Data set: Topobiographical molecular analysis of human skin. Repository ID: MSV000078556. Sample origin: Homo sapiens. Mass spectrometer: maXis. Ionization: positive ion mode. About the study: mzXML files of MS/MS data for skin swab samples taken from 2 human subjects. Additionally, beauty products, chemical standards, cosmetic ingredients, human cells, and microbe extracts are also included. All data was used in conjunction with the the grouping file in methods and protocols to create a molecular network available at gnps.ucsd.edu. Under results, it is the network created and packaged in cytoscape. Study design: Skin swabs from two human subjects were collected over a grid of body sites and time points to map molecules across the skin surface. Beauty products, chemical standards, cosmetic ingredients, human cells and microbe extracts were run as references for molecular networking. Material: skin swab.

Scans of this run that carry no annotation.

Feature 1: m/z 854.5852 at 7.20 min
<peaks>
<pt mass="854.5875" height="1.00"/>
<pt mass="852.6462" height="0.06"/>
<pt mass="851.6414" height="0.11"/>
<pt mass="851.5005" height="0.03"/>
<pt mass="851.2419" height="0.03"/>
<pt mass="850.6413" height="0.26"/>
<pt mass="836.3767" height="0.03"/>
<pt mass="834.6110" height="0.04"/>
<pt mass="834.4115" height="0.03"/>
<pt mass="833.6204" height="0.05"/>
<pt mass="519.3588" height="0.03"/>
<pt mass="507.3620" height="0.03"/>
<pt mass="467.2355" height="0.03"/>
<pt mass="316.1730" height="0.02"/>
<pt mass="314.2105" height="0.02"/>
<pt mass="307.2621" height="0.04"/>
<pt mass="265.1740" height="0.02"/>
<pt mass="223.8498" height="0.03"/>
<pt mass="207.1388" height="0.03"/>
<pt mass="197.2283" height="0.03"/>
<pt mass="195.0232" height="0.02"/>
<pt mass="177.1075" height="0.02"/>
<pt mass="177.0817" height="0.03"/>
<pt mass="161.0966" height="0.03"/>
<pt mass="149.1294" height="0.03"/>
<pt mass="147.1163" height="0.03"/>
<pt mass="134.0877" height="0.03"/>
<pt mass="119.0854" height="0.05"/>
</peaks>

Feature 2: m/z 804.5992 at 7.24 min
<peaks>
<pt mass="804.6018" height="1.00"/>
<pt mass="801.4579" height="0.08"/>
<pt mass="788.5815" height="0.09"/>
<pt mass="787.5813" height="0.11"/>
<pt mass="772.4629" height="0.07"/>
<pt mass="721.5147" height="0.10"/>
<pt mass="714.3213" height="0.07"/>
<pt mass="640.7297" height="0.08"/>
<pt mass="578.3492" height="0.07"/>
<pt mass="562.3252" height="0.07"/>
<pt mass="441.3556" height="0.07"/>
<pt mass="365.1436" height="0.08"/>
<pt mass="344.1306" height="0.08"/>
<pt mass="333.1951" height="0.08"/>
<pt mass="293.1823" height="0.07"/>
<pt mass="273.1764" height="0.09"/>
<pt mass="263.1687" height="0.07"/>
<pt mass="251.1554" height="0.07"/>
<pt mass="227.1399" height="0.10"/>
<pt mass="217.1135" height="0.08"/>
<pt mass="210.1570" height="0.07"/>
<pt mass="184.0696" height="0.12"/>
<pt mass="149.0930" height="0.16"/>
<pt mass="142.0912" height="0.08"/>
<pt mass="133.0862" height="0.07"/>
<pt mass="111.0823" height="0.07"/>
<pt mass="109.1037" height="0.07"/>
<pt mass="107.0833" height="0.07"/>
</peaks>

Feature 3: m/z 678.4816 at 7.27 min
<peaks>
<pt mass="678.4851" height="1.00"/>
<pt mass="676.5261" height="0.03"/>
<pt mass="675.5314" height="0.07"/>
<pt mass="674.5336" height="0.08"/>
<pt mass="658.5021" height="0.04"/>
<pt mass="366.1382" height="0.11"/>
<pt mass="365.1348" height="0.64"/>
<pt mass="338.1069" height="0.07"/>
<pt mass="337.1029" height="0.35"/>
</peaks>

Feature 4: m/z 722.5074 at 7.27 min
<peaks>
<pt mass="722.5092" height="1.00"/>
<pt mass="720.6345" height="0.10"/>
<pt mass="720.4532" height="0.10"/>
<pt mass="719.4638" height="0.19"/>
<pt mass="719.4308" height="0.09"/>
<pt mass="718.5464" height="0.10"/>
<pt mass="707.4252" height="0.10"/>
<pt mass="632.1982" height="0.09"/>
<pt mass="607.3580" height="0.09"/>
<pt mass="537.3902" height="0.10"/>
<pt mass="505.3313" height="0.10"/>
<pt mass="453.2846" height="0.09"/>
<pt mass="431.3430" height="0.09"/>
<pt mass="394.1090" height="0.09"/>
<pt mass="381.1158" height="0.14"/>
<pt mass="367.2640" height="0.08"/>
<pt mass="365.1371" height="0.14"/>
<pt mass="362.2239" height="0.10"/>
<pt mass="309.1809" height="0.09"/>
<pt mass="283.2563" height="0.12"/>
<pt mass="264.8421" height="0.10"/>
<pt mass="225.1905" height="0.09"/>
<pt mass="211.1237" height="0.08"/>
<pt mass="192.0804" height="0.08"/>
<pt mass="185.0670" height="0.08"/>
<pt mass="151.1123" height="0.11"/>
<pt mass="147.0754" height="0.09"/>
<pt mass="121.0964" height="0.10"/>
</peaks>

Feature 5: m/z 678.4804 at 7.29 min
<peaks>
<pt mass="678.4849" height="0.43"/>
<pt mass="367.1380" height="0.05"/>
<pt mass="366.1395" height="0.21"/>
<pt mass="365.1350" height="1.00"/>
<pt mass="338.1073" height="0.10"/>
<pt mass="337.1045" height="0.45"/>
</peaks>

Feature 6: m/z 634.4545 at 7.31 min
<peaks>
<pt mass="634.4579" height="1.00"/>
<pt mass="632.5197" height="0.03"/>
<pt mass="631.6032" height="0.03"/>
<pt mass="630.4903" height="0.07"/>
<pt mass="618.5654" height="0.02"/>
<pt mass="613.4773" height="0.06"/>
<pt mass="562.6410" height="0.03"/>
<pt mass="525.2961" height="0.03"/>
<pt mass="477.7975" height="0.03"/>
<pt mass="433.2070" height="0.02"/>
<pt mass="429.3055" height="0.02"/>
<pt mass="417.1907" height="0.03"/>
<pt mass="409.3541" height="0.02"/>
<pt mass="369.2690" height="0.02"/>
<pt mass="337.1019" height="0.06"/>
<pt mass="333.1732" height="0.03"/>
<pt mass="330.0741" height="0.02"/>
<pt mass="323.2256" height="0.03"/>
<pt mass="323.0790" height="0.02"/>
<pt mass="311.2151" height="0.03"/>
<pt mass="296.1044" height="0.02"/>
<pt mass="227.0559" height="0.03"/>
<pt mass="208.0726" height="0.03"/>
<pt mass="195.0926" height="0.02"/>
<pt mass="179.1220" height="0.03"/>
<pt mass="165.0545" height="0.02"/>
<pt mass="151.1489" height="0.03"/>
<pt mass="145.0881" height="0.03"/>
</peaks>

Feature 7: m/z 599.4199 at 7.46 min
<peaks>
<pt mass="599.4218" height="1.00"/>
<pt mass="593.3829" height="0.10"/>
<pt mass="591.9107" height="0.08"/>
<pt mass="591.4174" height="0.09"/>
<pt mass="590.9129" height="0.07"/>
<pt mass="574.3777" height="0.06"/>
<pt mass="565.4206" height="0.08"/>
<pt mass="565.0247" height="0.05"/>
<pt mass="442.3290" height="0.05"/>
<pt mass="427.3493" height="0.12"/>
<pt mass="413.3701" height="0.05"/>
<pt mass="395.4794" height="0.07"/>
<pt mass="375.2798" height="0.05"/>
<pt mass="369.2727" height="0.06"/>
<pt mass="365.1331" height="0.14"/>
<pt mass="331.1838" height="0.05"/>
<pt mass="310.2805" height="0.28"/>
<pt mass="309.2769" height="0.62"/>
<pt mass="303.1971" height="0.06"/>
<pt mass="209.0976" height="0.05"/>
<pt mass="156.0992" height="0.06"/>
<pt mass="141.1096" height="0.10"/>
<pt mass="134.1063" height="0.06"/>
<pt mass="134.0833" height="0.05"/>
<pt mass="133.0845" height="0.14"/>
<pt mass="131.0640" height="0.05"/>
<pt mass="125.0952" height="0.06"/>
<pt mass="102.0699" height="0.07"/>
</peaks>

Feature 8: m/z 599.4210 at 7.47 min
<peaks>
<pt mass="599.4229" height="1.00"/>
<pt mass="597.4202" height="0.08"/>
<pt mass="593.3784" height="0.11"/>
<pt mass="592.4135" height="0.07"/>
<pt mass="590.9058" height="0.14"/>
<pt mass="565.4406" height="0.08"/>
<pt mass="437.2149" height="0.09"/>
<pt mass="427.3505" height="0.08"/>
<pt mass="413.1841" height="0.07"/>
<pt mass="365.1353" height="0.28"/>
<pt mass="349.1821" height="0.15"/>
<pt mass="319.2274" height="0.08"/>
<pt mass="310.2771" height="0.13"/>
<pt mass="309.2784" height="0.45"/>
<pt mass="301.1338" height="0.07"/>
<pt mass="269.7107" height="0.08"/>
<pt mass="254.1361" height="0.07"/>
<pt mass="251.0585" height="0.07"/>
<pt mass="231.1997" height="0.08"/>
<pt mass="219.1246" height="0.07"/>
<pt mass="215.1404" height="0.07"/>
<pt mass="207.1003" height="0.07"/>
<pt mass="203.1436" height="0.07"/>
<pt mass="185.0127" height="0.07"/>
<pt mass="177.1096" height="0.12"/>
<pt mass="175.1082" height="0.07"/>
<pt mass="133.0846" height="0.09"/>
<pt mass="109.1022" height="0.08"/>
</peaks>

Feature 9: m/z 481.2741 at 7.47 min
<peaks>
<pt mass="481.2740" height="1.00"/>
<pt mass="467.3366" height="0.07"/>
<pt mass="466.3896" height="0.09"/>
<pt mass="465.3635" height="0.09"/>
<pt mass="464.4263" height="0.07"/>
<pt mass="436.3906" height="0.07"/>
<pt mass="431.1692" height="0.07"/>
<pt mass="424.3353" height="0.07"/>
<pt mass="401.3206" height="0.09"/>
<pt mass="355.7408" height="0.08"/>
<pt mass="311.2150" height="0.07"/>
<pt mass="309.2924" height="0.08"/>
<pt mass="299.2978" height="0.07"/>
<pt mass="285.2848" height="0.07"/>
<pt mass="262.2276" height="0.07"/>
<pt mass="236.9209" height="0.07"/>
<pt mass="225.1545" height="0.07"/>
<pt mass="222.0063" height="0.07"/>
<pt mass="218.1985" height="0.07"/>
<pt mass="218.0341" height="0.11"/>
<pt mass="207.1759" height="0.07"/>
<pt mass="207.0986" height="0.07"/>
<pt mass="193.1234" height="0.07"/>
<pt mass="183.1408" height="0.07"/>
<pt mass="142.0769" height="0.07"/>
<pt mass="138.0897" height="0.08"/>
<pt mass="130.0508" height="0.09"/>
<pt mass="97.1024" height="0.07"/>
</peaks>

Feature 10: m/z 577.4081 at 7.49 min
<peaks>
<pt mass="577.4119" height="1.00"/>
<pt mass="571.8775" height="0.05"/>
<pt mass="571.3749" height="0.12"/>
<pt mass="569.8959" height="0.08"/>
<pt mass="569.4012" height="0.14"/>
<pt mass="568.9001" height="0.20"/>
<pt mass="545.3509" height="0.05"/>
<pt mass="539.3674" height="0.05"/>
<pt mass="501.3772" height="0.09"/>
<pt mass="496.4204" height="0.27"/>
<pt mass="419.2399" height="0.04"/>
<pt mass="366.1400" height="0.04"/>
<pt mass="365.1338" height="0.15"/>
<pt mass="338.1019" height="0.06"/>
<pt mass="337.1032" height="0.15"/>
<pt mass="314.2845" height="0.04"/>
<pt mass="310.2835" height="0.27"/>
<pt mass="309.2783" height="0.82"/>
<pt mass="298.1693" height="0.04"/>
<pt mass="295.6906" height="0.05"/>
<pt mass="274.2683" height="0.04"/>
<pt mass="267.1533" height="0.05"/>
<pt mass="261.1062" height="0.12"/>
<pt mass="243.1645" height="0.04"/>
<pt mass="177.1120" height="0.09"/>
<pt mass="137.1301" height="0.04"/>
<pt mass="133.0851" height="0.06"/>
<pt mass="124.0789" height="0.04"/>
</peaks>

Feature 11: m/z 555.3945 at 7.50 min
<peaks>
<pt mass="555.3972" height="0.69"/>
<pt mass="549.8613" height="0.07"/>
<pt mass="549.3629" height="0.14"/>
<pt mass="547.8854" height="0.05"/>
<pt mass="547.3828" height="0.18"/>
<pt mass="546.8826" height="0.34"/>
<pt mass="539.3953" height="0.05"/>
<pt mass="479.3904" height="0.04"/>
<pt mass="473.3232" height="0.05"/>
<pt mass="310.2806" height="0.17"/>
<pt mass="309.2777" height="1.00"/>
<pt mass="223.1633" height="0.05"/>
<pt mass="133.0855" height="0.08"/>
</peaks>

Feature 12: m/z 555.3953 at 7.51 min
<peaks>
<pt mass="555.3987" height="1.00"/>
<pt mass="549.8625" height="0.05"/>
<pt mass="549.3646" height="0.07"/>
<pt mass="548.8871" height="0.04"/>
<pt mass="547.8897" height="0.05"/>
<pt mass="547.3829" height="0.14"/>
<pt mass="546.8843" height="0.26"/>
<pt mass="545.3362" height="0.03"/>
<pt mass="535.3734" height="0.03"/>
<pt mass="521.3823" height="0.04"/>
<pt mass="311.2830" height="0.04"/>
<pt mass="311.2598" height="0.03"/>
<pt mass="310.2803" height="0.26"/>
<pt mass="309.2783" height="0.69"/>
<pt mass="270.2271" height="0.03"/>
<pt mass="265.2469" height="0.04"/>
<pt mass="254.1490" height="0.03"/>
<pt mass="227.1631" height="0.04"/>
<pt mass="210.1282" height="0.04"/>
<pt mass="177.1136" height="0.04"/>
<pt mass="149.1270" height="0.03"/>
<pt mass="139.1185" height="0.03"/>
<pt mass="133.0853" height="0.07"/>
<pt mass="130.0034" height="0.03"/>
<pt mass="124.0834" height="0.03"/>
<pt mass="121.1025" height="0.10"/>
<pt mass="111.0739" height="0.03"/>
<pt mass="96.0923" height="0.03"/>
</peaks>

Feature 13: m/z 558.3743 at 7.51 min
<peaks>
<pt mass="558.3793" height="0.45"/>
<pt mass="556.3987" height="0.26"/>
<pt mass="555.8986" height="0.52"/>
<pt mass="555.3962" height="0.48"/>
<pt mass="550.3655" height="0.10"/>
<pt mass="549.8682" height="0.13"/>
<pt mass="549.3590" height="0.18"/>
<pt mass="547.8841" height="0.09"/>
<pt mass="547.3837" height="0.18"/>
<pt mass="546.8801" height="0.25"/>
<pt mass="479.3958" height="0.12"/>
<pt mass="457.2678" height="0.06"/>
<pt mass="404.7455" height="0.06"/>
<pt mass="397.3267" height="0.07"/>
<pt mass="311.2877" height="0.08"/>
<pt mass="310.2802" height="0.23"/>
<pt mass="309.2767" height="1.00"/>
<pt mass="301.1398" height="0.06"/>
<pt mass="276.1603" height="0.06"/>
<pt mass="261.1393" height="0.07"/>
<pt mass="247.2346" height="0.06"/>
<pt mass="239.1725" height="0.06"/>
<pt mass="219.1719" height="0.06"/>
<pt mass="179.0450" height="0.06"/>
<pt mass="175.0952" height="0.06"/>
<pt mass="152.0767" height="0.06"/>
<pt mass="133.0856" height="0.07"/>
<pt mass="125.0931" height="0.06"/>
</peaks>

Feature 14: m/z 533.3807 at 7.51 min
<peaks>
<pt mass="533.3848" height="0.67"/>
<pt mass="531.3537" height="0.17"/>
<pt mass="528.3786" height="0.06"/>
<pt mass="527.8494" height="0.13"/>
<pt mass="527.3455" height="0.15"/>
<pt mass="525.8792" height="0.06"/>
<pt mass="525.3706" height="0.11"/>
<pt mass="524.8715" height="0.27"/>
<pt mass="497.5980" height="0.06"/>
<pt mass="441.3616" height="0.10"/>
<pt mass="396.2906" height="0.06"/>
<pt mass="381.7433" height="0.06"/>
<pt mass="364.2434" height="0.06"/>
<pt mass="362.2200" height="0.07"/>
<pt mass="322.2346" height="0.08"/>
<pt mass="310.2806" height="0.29"/>
<pt mass="309.2771" height="1.00"/>
<pt mass="275.1500" height="0.07"/>
<pt mass="262.1184" height="0.06"/>
<pt mass="247.2466" height="0.05"/>
<pt mass="229.0014" height="0.06"/>
<pt mass="163.0683" height="0.10"/>
<pt mass="151.1147" height="0.07"/>
<pt mass="133.0834" height="0.13"/>
<pt mass="121.1013" height="0.10"/>
<pt mass="107.0874" height="0.07"/>
<pt mass="99.0437" height="0.06"/>
<pt mass="97.1035" height="0.08"/>
</peaks>

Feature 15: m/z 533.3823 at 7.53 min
<peaks>
<pt mass="533.3835" height="1.00"/>
<pt mass="531.3613" height="0.07"/>
<pt mass="528.3514" height="0.06"/>
<pt mass="527.8447" height="0.09"/>
<pt mass="527.3465" height="0.19"/>
<pt mass="526.9001" height="0.04"/>
<pt mass="526.3649" height="0.05"/>
<pt mass="525.8726" height="0.08"/>
<pt mass="525.3747" height="0.25"/>
<pt mass="524.8690" height="0.30"/>
<pt mass="516.8595" height="0.04"/>
<pt mass="310.2808" height="0.11"/>
<pt mass="309.2773" height="0.82"/>
<pt mass="265.2531" height="0.04"/>
<pt mass="133.0837" height="0.04"/>
</peaks>

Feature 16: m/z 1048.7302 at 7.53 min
<peaks>
<pt mass="1048.7312" height="0.72"/>
<pt mass="1032.7097" height="0.10"/>
<pt mass="1030.7598" height="0.04"/>
<pt mass="661.4878" height="0.05"/>
<pt mass="604.3041" height="0.06"/>
<pt mass="588.4621" height="0.04"/>
<pt mass="348.1622" height="0.05"/>
<pt mass="311.2844" height="0.04"/>
<pt mass="310.2798" height="0.21"/>
<pt mass="309.2772" height="1.00"/>
<pt mass="289.2138" height="0.05"/>
<pt mass="286.2899" height="0.05"/>
<pt mass="257.1912" height="0.04"/>
<pt mass="253.1357" height="0.04"/>
<pt mass="175.1609" height="0.04"/>
<pt mass="169.1019" height="0.05"/>
<pt mass="121.1043" height="0.05"/>
</peaks>

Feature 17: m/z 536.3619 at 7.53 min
<peaks>
<pt mass="536.3635" height="0.53"/>
<pt mass="534.3838" height="0.44"/>
<pt mass="533.8866" height="0.63"/>
<pt mass="533.3851" height="0.37"/>
<pt mass="528.3519" height="0.08"/>
<pt mass="527.8489" height="0.17"/>
<pt mass="527.3494" height="0.30"/>
<pt mass="527.2847" height="0.05"/>
<pt mass="525.8718" height="0.17"/>
<pt mass="525.3718" height="0.22"/>
<pt mass="524.8752" height="0.42"/>
<pt mass="497.1854" height="0.05"/>
<pt mass="463.4144" height="0.06"/>
<pt mass="422.3026" height="0.05"/>
<pt mass="342.7120" height="0.05"/>
<pt mass="311.2854" height="0.07"/>
<pt mass="311.2537" height="0.10"/>
<pt mass="310.2819" height="0.20"/>
<pt mass="309.2766" height="1.00"/>
<pt mass="265.1620" height="0.05"/>
<pt mass="232.1257" height="0.05"/>
<pt mass="222.0835" height="0.05"/>
<pt mass="218.0988" height="0.06"/>
<pt mass="177.1098" height="0.08"/>
<pt mass="135.1157" height="0.06"/>
<pt mass="133.0867" height="0.07"/>
<pt mass="101.0582" height="0.06"/>
<pt mass="97.0613" height="0.05"/>
</peaks>

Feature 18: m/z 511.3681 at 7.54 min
<peaks>
<pt mass="511.3717" height="0.67"/>
<pt mass="509.3323" height="0.08"/>
<pt mass="505.8422" height="0.14"/>
<pt mass="505.3373" height="0.34"/>
<pt mass="504.3692" height="0.05"/>
<pt mass="503.8589" height="0.05"/>
<pt mass="503.3561" height="0.27"/>
<pt mass="502.8535" height="0.36"/>
<pt mass="498.6878" height="0.05"/>
<pt mass="480.8182" height="0.06"/>
<pt mass="451.3478" height="0.06"/>
<pt mass="393.2066" height="0.06"/>
<pt mass="353.1920" height="0.05"/>
<pt mass="347.1761" height="0.06"/>
<pt mass="320.1874" height="0.05"/>
<pt mass="315.1980" height="0.06"/>
<pt mass="310.2829" height="0.32"/>
<pt mass="309.2775" height="1.00"/>
<pt mass="295.6769" height="0.05"/>
<pt mass="265.2502" height="0.18"/>
<pt mass="254.1490" height="0.08"/>
<pt mass="230.1520" height="0.08"/>
<pt mass="183.1409" height="0.05"/>
<pt mass="177.1121" height="0.05"/>
<pt mass="149.1318" height="0.06"/>
<pt mass="133.0863" height="0.17"/>
<pt mass="111.0823" height="0.05"/>
<pt mass="102.0680" height="0.05"/>
</peaks>

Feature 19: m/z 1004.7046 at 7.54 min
<peaks>
<pt mass="1004.7059" height="1.00"/>
<pt mass="988.6796" height="0.06"/>
<pt mass="987.6778" height="0.04"/>
<pt mass="311.2781" height="0.03"/>
<pt mass="310.2805" height="0.19"/>
<pt mass="309.2781" height="0.63"/>
<pt mass="133.0875" height="0.04"/>
</peaks>

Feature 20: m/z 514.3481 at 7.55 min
<peaks>
<pt mass="514.3503" height="0.41"/>
<pt mass="512.3804" height="0.14"/>
<pt mass="511.8741" height="0.27"/>
<pt mass="511.3691" height="0.51"/>
<pt mass="506.3366" height="0.09"/>
<pt mass="506.0061" height="0.08"/>
<pt mass="505.8347" height="0.12"/>
<pt mass="505.3374" height="0.33"/>
<pt mass="504.3576" height="0.06"/>
<pt mass="503.8632" height="0.10"/>
<pt mass="503.3552" height="0.38"/>
<pt mass="502.8555" height="0.17"/>
<pt mass="500.3246" height="0.05"/>
<pt mass="481.3480" height="0.06"/>
<pt mass="393.2108" height="0.07"/>
<pt mass="373.2149" height="0.05"/>
<pt mass="310.2823" height="0.19"/>
<pt mass="309.2778" height="1.00"/>
<pt mass="305.1528" height="0.07"/>
<pt mass="265.2485" height="0.11"/>
<pt mass="245.1496" height="0.05"/>
<pt mass="235.1373" height="0.05"/>
<pt mass="213.1071" height="0.05"/>
<pt mass="211.1554" height="0.05"/>
<pt mass="177.0862" height="0.05"/>
<pt mass="142.1315" height="0.05"/>
<pt mass="133.0851" height="0.17"/>
<pt mass="107.0853" height="0.09"/>
</peaks>

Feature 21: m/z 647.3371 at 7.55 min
<peaks>
<pt mass="647.3380" height="1.00"/>
<pt mass="645.4178" height="0.07"/>
<pt mass="645.2466" height="0.06"/>
<pt mass="644.4406" height="0.07"/>
<pt mass="567.3835" height="0.10"/>
<pt mass="544.3718" height="0.05"/>
<pt mass="528.5821" height="0.07"/>
<pt mass="528.3959" height="0.09"/>
<pt mass="527.3936" height="0.17"/>
<pt mass="461.2813" height="0.05"/>
<pt mass="435.3076" height="0.06"/>
<pt mass="401.3806" height="0.06"/>
<pt mass="365.1387" height="0.09"/>
<pt mass="347.2614" height="0.06"/>
<pt mass="337.1034" height="0.53"/>
<pt mass="319.2277" height="0.05"/>
<pt mass="279.1298" height="0.05"/>
<pt mass="269.1463" height="0.05"/>
<pt mass="244.1266" height="0.05"/>
<pt mass="241.0826" height="0.05"/>
<pt mass="223.1277" height="0.05"/>
<pt mass="202.1702" height="0.05"/>
<pt mass="197.1362" height="0.07"/>
<pt mass="175.1516" height="0.06"/>
<pt mass="160.9528" height="0.05"/>
<pt mass="149.0618" height="0.09"/>
<pt mass="125.0619" height="0.05"/>
<pt mass="109.1006" height="0.06"/>
</peaks>

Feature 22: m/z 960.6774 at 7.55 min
<peaks>
<pt mass="960.6835" height="1.00"/>
<pt mass="957.7131" height="0.03"/>
<pt mass="944.7269" height="0.03"/>
<pt mass="943.6566" height="0.08"/>
<pt mass="365.1324" height="0.03"/>
<pt mass="335.3032" height="0.03"/>
<pt mass="311.2799" height="0.03"/>
<pt mass="310.2798" height="0.12"/>
<pt mass="309.2786" height="0.61"/>
<pt mass="133.0816" height="0.03"/>
<pt mass="119.0854" height="0.03"/>
</peaks>

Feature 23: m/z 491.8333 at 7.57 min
<peaks>
<pt mass="491.8351" height="0.59"/>
<pt mass="489.8668" height="0.08"/>
<pt mass="489.3577" height="0.09"/>
<pt mass="484.8294" height="0.05"/>
<pt mass="483.8225" height="0.27"/>
<pt mass="483.3193" height="0.27"/>
<pt mass="481.8450" height="0.07"/>
<pt mass="481.3455" height="0.25"/>
<pt mass="480.8402" height="0.25"/>
<pt mass="459.3152" height="0.06"/>
<pt mass="456.3239" height="0.08"/>
<pt mass="439.2949" height="0.05"/>
<pt mass="431.2894" height="0.05"/>
<pt mass="351.2086" height="0.06"/>
<pt mass="313.2740" height="0.05"/>
<pt mass="311.2762" height="0.12"/>
<pt mass="310.2813" height="0.26"/>
<pt mass="309.2784" height="1.00"/>
<pt mass="297.2471" height="0.05"/>
<pt mass="254.1473" height="0.06"/>
<pt mass="217.1019" height="0.10"/>
<pt mass="200.1007" height="0.05"/>
<pt mass="199.1008" height="0.05"/>
<pt mass="196.0854" height="0.05"/>
<pt mass="181.1662" height="0.06"/>
<pt mass="149.1319" height="0.05"/>
<pt mass="135.1168" height="0.10"/>
<pt mass="107.0895" height="0.05"/>
</peaks>

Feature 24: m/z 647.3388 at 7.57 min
<peaks>
<pt mass="647.3395" height="1.00"/>
<pt mass="645.4232" height="0.12"/>
<pt mass="643.4655" height="0.08"/>
<pt mass="567.4445" height="0.08"/>
<pt mass="528.3943" height="0.10"/>
<pt mass="527.3890" height="0.23"/>
<pt mass="434.3087" height="0.11"/>
<pt mass="423.7668" height="0.09"/>
<pt mass="422.3029" height="0.08"/>
<pt mass="399.2130" height="0.12"/>
<pt mass="366.1622" height="0.08"/>
<pt mass="362.7425" height="0.09"/>
<pt mass="357.2202" height="0.11"/>
<pt mass="347.2542" height="0.08"/>
<pt mass="337.1050" height="0.69"/>
<pt mass="308.1017" height="0.08"/>
<pt mass="305.2433" height="0.08"/>
<pt mass="294.2907" height="0.08"/>
<pt mass="291.2292" height="0.09"/>
<pt mass="255.1326" height="0.08"/>
<pt mass="199.0587" height="0.08"/>
<pt mass="171.0804" height="0.08"/>
<pt mass="166.0907" height="0.07"/>
<pt mass="159.0793" height="0.08"/>
<pt mass="157.0796" height="0.10"/>
<pt mass="151.0399" height="0.11"/>
<pt mass="149.0616" height="0.10"/>
<pt mass="133.0839" height="0.08"/>
</peaks>

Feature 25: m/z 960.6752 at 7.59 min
<peaks>
<pt mass="960.6765" height="1.00"/>
<pt mass="958.6438" height="0.11"/>
<pt mass="957.8942" height="0.08"/>
<pt mass="878.0577" height="0.07"/>
<pt mass="658.4545" height="0.07"/>
<pt mass="642.5229" height="0.08"/>
<pt mass="621.5016" height="0.07"/>
<pt mass="471.3188" height="0.07"/>
<pt mass="422.1068" height="0.08"/>
<pt mass="389.3126" height="0.07"/>
<pt mass="348.2256" height="0.07"/>
<pt mass="344.1455" height="0.08"/>
<pt mass="310.2838" height="0.16"/>
<pt mass="309.3243" height="0.08"/>
<pt mass="309.2789" height="0.77"/>
<pt mass="277.1736" height="0.08"/>
<pt mass="265.1529" height="0.11"/>
<pt mass="245.1529" height="0.07"/>
<pt mass="237.1416" height="0.07"/>
<pt mass="209.1180" height="0.07"/>
<pt mass="152.0695" height="0.09"/>
<pt mass="137.1349" height="0.07"/>
<pt mass="134.0996" height="0.08"/>
<pt mass="123.1131" height="0.08"/>
<pt mass="107.0833" height="0.08"/>
<pt mass="105.0705" height="0.08"/>
<pt mass="95.0854" height="0.08"/>
<pt mass="91.0541" height="0.07"/>
</peaks>

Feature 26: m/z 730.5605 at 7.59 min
<peaks>
<pt mass="730.5657" height="0.36"/>
<pt mass="717.4921" height="0.07"/>
<pt mass="713.5415" height="0.12"/>
<pt mass="694.5135" height="0.08"/>
<pt mass="635.4664" height="0.12"/>
<pt mass="634.4551" height="0.39"/>
<pt mass="633.4561" height="1.00"/>
<pt mass="632.8335" height="0.07"/>
<pt mass="617.3699" height="0.07"/>
<pt mass="615.4437" height="0.20"/>
<pt mass="532.4690" height="0.15"/>
<pt mass="503.2910" height="0.07"/>
<pt mass="471.3577" height="0.07"/>
<pt mass="461.3029" height="0.07"/>
<pt mass="429.0999" height="0.07"/>
<pt mass="423.2145" height="0.07"/>
<pt mass="417.3048" height="0.09"/>
<pt mass="369.1586" height="0.07"/>
<pt mass="349.2614" height="0.08"/>
<pt mass="337.1051" height="0.12"/>
<pt mass="277.2068" height="0.08"/>
<pt mass="271.1071" height="0.07"/>
<pt mass="269.8123" height="0.09"/>
<pt mass="255.2533" height="0.07"/>
<pt mass="213.1072" height="0.06"/>
<pt mass="177.1122" height="0.07"/>
<pt mass="154.0593" height="0.07"/>
<pt mass="145.0989" height="0.07"/>
</peaks>

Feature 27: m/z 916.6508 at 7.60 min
<peaks>
<pt mass="916.6567" height="1.00"/>
<pt mass="913.4941" height="0.09"/>
<pt mass="900.6344" height="0.10"/>
<pt mass="899.6204" height="0.15"/>
<pt mass="789.9855" height="0.20"/>
<pt mass="779.4223" height="0.07"/>
<pt mass="729.8517" height="0.06"/>
<pt mass="678.9584" height="0.08"/>
<pt mass="677.9833" height="0.21"/>
<pt mass="675.9818" height="0.16"/>
<pt mass="657.9823" height="0.11"/>
<pt mass="655.9752" height="0.08"/>
<pt mass="565.9624" height="0.17"/>
<pt mass="458.3357" height="0.09"/>
<pt mass="454.9169" height="0.08"/>
<pt mass="453.9549" height="0.09"/>
<pt mass="339.9431" height="0.07"/>
<pt mass="321.9286" height="0.07"/>
<pt mass="319.9314" height="0.14"/>
<pt mass="310.2801" height="0.22"/>
<pt mass="309.2788" height="0.84"/>
<pt mass="247.9374" height="0.06"/>
<pt mass="238.9513" height="0.06"/>
<pt mass="234.9667" height="0.06"/>
<pt mass="192.1852" height="0.06"/>
<pt mass="170.1092" height="0.06"/>
<pt mass="166.1317" height="0.06"/>
<pt mass="117.0957" height="0.06"/>
</peaks>

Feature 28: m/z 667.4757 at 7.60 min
<peaks>
<pt mass="667.4806" height="1.00"/>
<pt mass="665.4409" height="0.06"/>
<pt mass="661.4438" height="0.05"/>
<pt mass="659.9698" height="0.06"/>
<pt mass="651.4838" height="0.06"/>
<pt mass="590.4269" height="0.05"/>
<pt mass="589.4274" height="0.12"/>
<pt mass="584.4725" height="0.13"/>
<pt mass="421.2372" height="0.05"/>
<pt mass="365.1367" height="0.11"/>
<pt mass="325.1972" height="0.05"/>
<pt mass="304.2854" height="0.05"/>
<pt mass="295.1669" height="0.06"/>
<pt mass="259.1592" height="0.05"/>
<pt mass="221.1395" height="0.08"/>
<pt mass="193.0847" height="0.05"/>
<pt mass="177.1113" height="0.07"/>
<pt mass="169.1589" height="0.06"/>
<pt mass="155.0975" height="0.05"/>
<pt mass="146.0933" height="0.05"/>
<pt mass="141.1142" height="0.05"/>
<pt mass="136.0103" height="0.05"/>
<pt mass="133.0860" height="0.09"/>
<pt mass="122.0807" height="0.05"/>
<pt mass="122.0609" height="0.06"/>
<pt mass="121.1030" height="0.05"/>
<pt mass="117.0907" height="0.08"/>
<pt mass="102.0710" height="0.05"/>
</peaks>

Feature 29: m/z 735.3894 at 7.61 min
<peaks>
<pt mass="735.3932" height="1.00"/>
<pt mass="733.4806" height="0.06"/>
<pt mass="718.3656" height="0.06"/>
<pt mass="635.4540" height="0.08"/>
<pt mass="634.4588" height="0.20"/>
<pt mass="633.4514" height="0.09"/>
<pt mass="616.4496" height="0.31"/>
<pt mass="615.4461" height="0.30"/>
<pt mass="573.3401" height="0.06"/>
<pt mass="558.3535" height="0.05"/>
<pt mass="543.4031" height="0.06"/>
<pt mass="495.3655" height="0.05"/>
<pt mass="406.2509" height="0.06"/>
<pt mass="389.2929" height="0.05"/>
<pt mass="367.1444" height="0.05"/>
<pt mass="365.1397" height="0.05"/>
<pt mass="337.0947" height="0.05"/>
<pt mass="329.3127" height="0.08"/>
<pt mass="312.0471" height="0.05"/>
<pt mass="299.1537" height="0.06"/>
<pt mass="265.1551" height="0.06"/>
<pt mass="261.1114" height="0.05"/>
<pt mass="244.2044" height="0.05"/>
<pt mass="228.9714" height="0.05"/>
<pt mass="211.0891" height="0.06"/>
<pt mass="151.0708" height="0.05"/>
<pt mass="135.0845" height="0.06"/>
<pt mass="113.0946" height="0.05"/>
</peaks>

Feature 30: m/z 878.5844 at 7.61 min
<peaks>
<pt mass="878.5902" height="1.00"/>
<pt mass="877.0013" height="0.04"/>
<pt mass="876.6414" height="0.05"/>
<pt mass="876.5851" height="0.05"/>
<pt mass="875.6325" height="0.14"/>
<pt mass="874.6327" height="0.13"/>
<pt mass="857.5999" height="0.04"/>
<pt mass="823.4621" height="0.04"/>
<pt mass="781.5013" height="0.03"/>
<pt mass="681.3705" height="0.04"/>
<pt mass="656.9249" height="0.03"/>
<pt mass="596.3391" height="0.10"/>
<pt mass="595.5152" height="0.03"/>
<pt mass="595.3310" height="0.08"/>
<pt mass="547.3495" height="0.03"/>
<pt mass="533.3701" height="0.04"/>
<pt mass="513.2638" height="0.03"/>
<pt mass="473.3625" height="0.03"/>
<pt mass="449.3146" height="0.03"/>
<pt mass="365.1273" height="0.05"/>
<pt mass="311.2846" height="0.04"/>
<pt mass="310.2802" height="0.08"/>
<pt mass="309.2737" height="0.09"/>
<pt mass="291.2244" height="0.03"/>
<pt mass="237.1477" height="0.03"/>
<pt mass="135.1145" height="0.03"/>
<pt mass="97.1025" height="0.03"/>
<pt mass="97.0653" height="0.04"/>
</peaks>
